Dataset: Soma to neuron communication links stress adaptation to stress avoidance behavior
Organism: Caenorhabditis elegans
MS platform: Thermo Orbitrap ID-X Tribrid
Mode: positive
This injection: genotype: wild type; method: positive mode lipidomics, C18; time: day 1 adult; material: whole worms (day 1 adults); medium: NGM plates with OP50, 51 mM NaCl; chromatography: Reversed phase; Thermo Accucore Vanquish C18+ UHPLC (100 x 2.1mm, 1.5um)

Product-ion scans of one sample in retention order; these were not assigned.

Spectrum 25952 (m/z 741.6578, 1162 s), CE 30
>50% | 206.8249, 97.9270, 81.0699

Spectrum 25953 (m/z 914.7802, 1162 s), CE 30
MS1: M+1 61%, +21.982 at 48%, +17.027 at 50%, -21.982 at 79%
>50% | 184.0739, 121.1014, 595.4762, 575.5024, 133.1013, 107.0855, 119.0855
15-50% | 601.4902, 135.1173, 159.1170, 105.0698, 145.1012, 131.0852, 201.1645, 109.1009, 277.2176, 117.0695, 173.1340, 621.4864, 147.1172, 187.1494, 161.1331

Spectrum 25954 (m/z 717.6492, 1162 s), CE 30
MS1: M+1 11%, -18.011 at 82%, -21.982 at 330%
>50% | 717.6570
<15% | 88.1120, 135.1161, 159.0826

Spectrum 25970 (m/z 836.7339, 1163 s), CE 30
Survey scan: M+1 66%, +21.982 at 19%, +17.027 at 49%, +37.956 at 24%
>50% | 577.4884, 551.4712, 95.0856, 549.4867, 109.1009
15-50% | 97.1010, 121.1020, 184.0734, 184.1469

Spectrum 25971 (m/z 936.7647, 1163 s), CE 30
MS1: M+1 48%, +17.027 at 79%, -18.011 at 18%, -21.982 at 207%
>50% | 184.0728, 135.1176, 555.7452, 335.6525, 347.3241

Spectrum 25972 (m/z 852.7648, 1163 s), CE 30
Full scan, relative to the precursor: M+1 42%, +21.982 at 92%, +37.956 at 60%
>50% | 536.4764, 575.5069, 537.4877, 109.1013, 576.4996, 835.7135, 165.2031, 95.0855, 294.0351
15-50% | 598.2067

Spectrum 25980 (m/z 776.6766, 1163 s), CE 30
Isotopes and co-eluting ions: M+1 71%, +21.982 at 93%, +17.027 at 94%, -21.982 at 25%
>50% | 184.0737, 88.1120, 89.0598, 95.0857, 327.0493, 213.2197

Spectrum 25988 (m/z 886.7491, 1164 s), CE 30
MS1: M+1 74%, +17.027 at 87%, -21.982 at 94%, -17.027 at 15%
>50% | 184.0729
15-50% | 601.4904, 277.2159, 575.5016, 179.1440
<15% | 95.0857, 355.7606, 365.7886, 108.8798, 93.0704, 406.3411

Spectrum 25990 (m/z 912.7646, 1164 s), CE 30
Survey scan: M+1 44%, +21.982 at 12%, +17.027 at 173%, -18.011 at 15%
>50% | 184.0731
15-50% | 575.5049, 613.4717
<15% | 161.1340, 135.1162, 423.4084, 221.9156, 559.7385, 557.9777, 532.8615

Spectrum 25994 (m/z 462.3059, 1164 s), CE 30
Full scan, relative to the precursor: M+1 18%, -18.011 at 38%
>50% | 88.1121
15-50% | 102.1280, 56.7398, 54.0113
<15% | 205.2974, 51.1595

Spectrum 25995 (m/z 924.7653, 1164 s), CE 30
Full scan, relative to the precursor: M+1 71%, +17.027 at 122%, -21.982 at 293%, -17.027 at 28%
>50% | 184.0738, 109.1010
15-50% | 133.1011

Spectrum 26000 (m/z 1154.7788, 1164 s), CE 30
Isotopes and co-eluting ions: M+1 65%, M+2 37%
>50% | 411.1605, 1029.5763, 810.4271, 222.9156

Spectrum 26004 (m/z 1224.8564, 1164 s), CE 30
>50% | 922.8353, 737.9882, 741.8376, 306.2651

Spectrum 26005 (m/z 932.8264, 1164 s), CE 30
>50% | 102.1277, 603.5375, 109.1012
15-50% | 135.1168, 599.5002, 149.1329, 613.5024, 277.2173, 575.5143, 121.1009, 184.0729, 185.9397

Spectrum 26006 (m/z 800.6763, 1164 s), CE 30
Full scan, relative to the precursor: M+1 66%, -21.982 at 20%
>50% | 184.0726
15-50% | 88.1119, 626.5226, 501.3984, 135.1174, 798.8489

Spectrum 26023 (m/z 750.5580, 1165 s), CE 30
>50% | 88.1119
<15% | 506.4266, 81.0702, 109.1017, 95.0852, 724.4664, 83.0856, 493.4309, 93.9517, 507.4383, 354.7548, 97.1017, 98.8699

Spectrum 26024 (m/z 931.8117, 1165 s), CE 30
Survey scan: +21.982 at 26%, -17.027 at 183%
>50% | 102.1275, 603.5339
15-50% | 109.1010, 135.1169, 615.5041, 601.5099, 899.6721, 121.1007, 107.0856, 240.8095, 219.8741, 822.4183

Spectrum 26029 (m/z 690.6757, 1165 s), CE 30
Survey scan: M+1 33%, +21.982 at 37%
>50% | 184.0733, 644.2488, 394.8077, 219.9265

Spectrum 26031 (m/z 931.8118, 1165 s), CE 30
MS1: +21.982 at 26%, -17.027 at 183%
>50% | 109.1011, 102.1274, 603.5341, 149.8470, 631.9158, 107.0859, 903.6880, 687.8744, 238.1192, 181.9800, 114.8804

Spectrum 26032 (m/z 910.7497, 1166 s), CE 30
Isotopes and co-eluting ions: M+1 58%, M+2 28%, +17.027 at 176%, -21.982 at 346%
>50% | 910.7523
15-50% | 116.6618, 127.3724, 298.6030, 172.5232

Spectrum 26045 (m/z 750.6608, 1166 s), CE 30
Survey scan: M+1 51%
>50% | 88.1119
<15% | 581.4372, 97.1001, 635.2527

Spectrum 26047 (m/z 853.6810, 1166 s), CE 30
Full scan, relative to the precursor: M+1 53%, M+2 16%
>50% | 95.0850, 716.1296, 538.4967, 536.4846

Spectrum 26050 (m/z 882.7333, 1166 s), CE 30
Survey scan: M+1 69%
>50% | 882.7379, 741.6702, 109.1010
15-50% | 95.0854, 121.1018, 599.4980, 277.2198, 93.0698, 368.0333, 273.2968, 141.0656

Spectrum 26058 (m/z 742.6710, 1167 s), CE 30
>50% | 150.8457, 347.9224, 402.4583, 109.8591, 166.2057

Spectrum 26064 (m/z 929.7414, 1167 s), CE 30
>50% | 109.1014, 287.2328, 590.5250, 121.1013, 175.1490, 137.1322, 589.5182
15-50% | 97.1012

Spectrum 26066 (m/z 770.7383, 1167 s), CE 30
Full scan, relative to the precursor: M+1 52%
>50% | 88.1118
15-50% | 184.0731
<15% | 565.3754, 509.8289, 222.0359

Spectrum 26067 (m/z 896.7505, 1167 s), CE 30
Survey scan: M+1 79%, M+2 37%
>50% | 102.1274
15-50% | 896.7393
<15% | 628.4961, 95.0859, 127.8879, 107.0849, 97.1014, 126.1558, 183.8990, 601.5205, 321.2374

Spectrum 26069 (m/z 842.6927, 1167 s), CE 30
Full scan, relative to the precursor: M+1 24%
>50% | 197.0812, 95.0856
15-50% | 123.1171, 109.1013, 199.0880, 184.0722, 703.6522, 598.5973, 156.9319, 663.0036, 509.4844

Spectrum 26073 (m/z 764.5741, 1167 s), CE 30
>50% | 102.1275
<15% | 149.1324, 95.0854, 81.0699, 137.1328, 518.0687, 367.7667

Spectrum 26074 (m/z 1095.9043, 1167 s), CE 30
>50% | 1080.6998, 396.3650, 601.5199, 184.0755, 783.5054, 404.2284, 381.3462, 218.1476

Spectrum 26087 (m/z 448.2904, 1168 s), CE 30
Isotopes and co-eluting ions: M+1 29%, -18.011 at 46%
>50% | 88.1119
15-50% | 102.1279
<15% | 52.2924, 50.5147, 59.7093, 162.8449

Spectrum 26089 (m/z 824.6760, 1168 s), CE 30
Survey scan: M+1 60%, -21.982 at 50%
>50% | 505.4295, 95.0857, 325.2744, 184.0728, 119.0855, 109.1013, 131.0853, 121.1016
15-50% | 201.1636, 145.1014, 149.1323, 559.4786, 183.0672, 205.1955, 280.7120

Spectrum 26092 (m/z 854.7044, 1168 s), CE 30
>50% | 854.6995, 156.4085, 280.3994, 245.6324, 241.1870

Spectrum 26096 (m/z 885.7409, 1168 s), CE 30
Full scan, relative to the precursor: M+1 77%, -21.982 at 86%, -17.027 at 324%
>50% | 184.0735, 885.7357
15-50% | 97.1007, 277.2169, 95.0857, 265.1963, 420.9201, 185.9116, 134.9805, 425.7446

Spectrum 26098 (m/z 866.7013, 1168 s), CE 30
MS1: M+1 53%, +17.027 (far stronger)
>50% | 866.6920, 549.4907
15-50% | 563.4965, 121.1218, 184.0725, 548.4753, 265.2572, 561.4860, 604.5277, 603.9738, 611.0484, 347.3932

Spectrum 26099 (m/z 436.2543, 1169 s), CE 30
>50% | 149.0232
15-50% | 88.1116, 167.0343
<15% | 272.0136, 170.0429, 299.0713, 74.8902, 236.1077, 189.9944

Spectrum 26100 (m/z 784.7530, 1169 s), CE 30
>50% | 88.1121, 184.0744, 102.1277
15-50% | 118.1013

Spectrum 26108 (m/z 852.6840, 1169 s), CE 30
>50% | 95.0853, 93.0698, 107.0863, 121.1013, 337.2725, 184.0738, 549.4866, 733.6318, 561.4835, 642.0223
15-50% | 306.8596, 479.7931

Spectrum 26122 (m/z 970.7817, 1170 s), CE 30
>50% | 563.5032
15-50% | 310.3111, 102.1278
<15% | 564.5072, 668.4727, 667.4725, 109.1010, 408.2876, 137.1334, 853.3298, 205.1621, 135.1164

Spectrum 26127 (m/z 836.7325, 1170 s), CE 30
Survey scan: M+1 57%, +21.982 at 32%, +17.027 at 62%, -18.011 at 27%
>50% | 577.5025, 184.0742
15-50% | 95.0853, 549.4818, 577.3859, 97.1007, 105.0701, 399.7759

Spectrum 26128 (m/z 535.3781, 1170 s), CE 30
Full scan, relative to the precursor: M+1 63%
>50% | 197.0806, 88.1120
15-50% | 59.0604, 221.0350

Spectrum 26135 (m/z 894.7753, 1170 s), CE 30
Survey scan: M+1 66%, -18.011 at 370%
>50% | 95.0857, 109.1011, 100.1119, 563.5012
15-50% | 261.2213, 121.1015, 119.0852

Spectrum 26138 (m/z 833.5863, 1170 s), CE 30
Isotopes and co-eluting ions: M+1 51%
>50% | 88.1120
15-50% | 184.0730
<15% | 211.9528, 601.5195

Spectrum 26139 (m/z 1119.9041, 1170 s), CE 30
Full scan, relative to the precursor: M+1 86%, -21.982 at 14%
>50% | 625.5215
15-50% | 310.3117, 341.3063
<15% | 622.7155, 263.0904

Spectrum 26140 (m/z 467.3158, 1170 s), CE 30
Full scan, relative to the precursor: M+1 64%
>50% | 197.0827, 88.6172, 198.7062, 103.8121, 181.2930, 220.4986, 76.3291

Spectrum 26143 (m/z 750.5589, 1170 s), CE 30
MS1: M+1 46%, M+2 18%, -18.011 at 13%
>50% | 88.1119
<15% | 89.1153, 604.6146, 213.8939, 137.8254, 147.1569

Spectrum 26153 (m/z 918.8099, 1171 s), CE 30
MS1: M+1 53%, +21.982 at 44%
>50% | 121.1012, 601.5311, 135.1170, 615.5316, 591.5375, 293.2083, 444.6752, 736.2417, 231.0347, 603.5248
15-50% | 109.1011, 125.8754, 187.1532

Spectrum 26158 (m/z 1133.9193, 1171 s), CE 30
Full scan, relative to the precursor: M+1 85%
>50% | 625.5222, 341.3066, 310.3133
15-50% | 617.6884, 512.4402

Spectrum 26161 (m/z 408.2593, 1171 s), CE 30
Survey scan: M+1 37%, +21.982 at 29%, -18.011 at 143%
>50% | 88.1119, 52.6248, 117.7569, 89.1018, 63.8625, 70.4789, 88.7094

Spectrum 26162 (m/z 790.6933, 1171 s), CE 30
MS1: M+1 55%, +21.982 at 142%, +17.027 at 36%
>50% | 184.0730
15-50% | 565.6373, 133.0860, 107.0375, 254.2248, 322.1438

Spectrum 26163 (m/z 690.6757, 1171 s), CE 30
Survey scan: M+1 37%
>50% | 690.6775, 296.2971, 88.1122, 278.2816, 113.8804

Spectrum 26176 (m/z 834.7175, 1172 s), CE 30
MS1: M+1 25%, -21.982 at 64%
>50% | 88.1120, 589.5157
15-50% | 95.0859, 121.1008, 134.0818, 160.0976, 415.6530, 173.1325

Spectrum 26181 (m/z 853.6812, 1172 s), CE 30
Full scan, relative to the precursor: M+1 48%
>50% | 165.6472, 278.6115, 104.9079, 384.1398, 91.8019, 100.2386

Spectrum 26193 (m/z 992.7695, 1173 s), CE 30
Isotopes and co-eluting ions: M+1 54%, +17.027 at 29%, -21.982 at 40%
>50% | 199.7319, 224.5188

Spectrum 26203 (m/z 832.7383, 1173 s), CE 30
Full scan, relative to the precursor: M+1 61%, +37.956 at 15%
>50% | 88.1118
15-50% | 184.0735, 102.1278
<15% | 239.8884

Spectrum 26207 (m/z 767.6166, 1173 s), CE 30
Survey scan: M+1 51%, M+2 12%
>50% | 767.6145
15-50% | 102.1278
<15% | 499.3755, 184.0731, 270.0181, 375.8336, 309.2523, 88.1122, 100.8890

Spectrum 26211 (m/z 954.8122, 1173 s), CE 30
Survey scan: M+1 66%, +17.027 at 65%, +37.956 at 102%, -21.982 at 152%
>50% | 615.5341, 109.1016, 131.0853, 201.1645, 287.2357, 940.1323, 945.8022

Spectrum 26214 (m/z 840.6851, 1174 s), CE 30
>50% | 109.1012, 95.0855, 521.4505, 520.4429, 121.1015, 563.5016, 523.4803, 107.0853, 184.0738, 123.1165, 197.0808, 135.1167
15-50% | 119.0854, 201.1646, 519.4412, 91.0539, 133.1018, 808.9703, 760.5700

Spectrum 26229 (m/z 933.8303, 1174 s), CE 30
>50% | 603.5337, 601.5176, 109.1010, 149.1321, 135.1173, 604.5356
15-50% | 107.0858, 121.1009, 589.5272, 822.2991, 602.5033, 277.2168, 309.2417

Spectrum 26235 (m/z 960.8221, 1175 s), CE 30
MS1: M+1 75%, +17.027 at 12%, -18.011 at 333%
>50% | 102.1277
15-50% | 115.2098
<15% | 205.4093, 100.2315
